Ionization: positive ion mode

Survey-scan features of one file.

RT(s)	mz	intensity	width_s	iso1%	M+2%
811	639.284	5.2e2	40	43	-
815	513.359	2.1e2	17	38	-
815	656.290	1.4e2	6	-	-
815	607.259	2.6e2	17	-	-
840	671.298	1.5e2	16	-	-
849	778.542	7.0e2	36	48	20
850	279.231	2.7e2	15	-	-
850	582.408	1.6e2	12	-	-
850	355.284	1.5e2	11	-	-
850	599.411	1.4e3	12	-	-
850	634.421	3.1e2	14	34	-
850	565.403	1.6e2	4	50	-
851	583.415	4.7e2	7	46	16
851	598.404	1.6e2	14	-	-
851	600.415	3.4e3	10	51	16
851	617.420	7.9e2	13	41	-
851	615.407	5.5e2	14	-	-
851	581.401	3.3e2	12	-	-
851	383.257	2.5e2	14	-	-
851	631.401	1.4e2	16	-	-
852	633.417	6.5e2	14	-	-
853	317.210	2.0e2	13	-	-
854	597.400	1.7e2	13	-	-
855	780.549	1.3e2	43	-	-
855	649.411	1.3e2	17	-	-
856	573.395	2.0e2	14	-	-
857	616.413	6.5e2	14	-	-
858	672.428	1.5e2	18	-	-
862	656.282	2.6e2	12	36	11
863	655.278	6.3e2	12	-	-
865	654.271	1.9e2	11	-	-
866	653.265	3.1e2	11	-	-
871	801.481	1.6e2	7	43	-
871	637.268	1.3e2	11	-	-
873	799.463	1.7e2	11	-	-
874	256.262	2.9e2	13	-	-
874	597.418	1.5e2	9	-	-
874	601.424	1.5e2	11	36	-
875	784.481	1.4e2	10	-	-
876	617.420	3.4e2	11	39	15
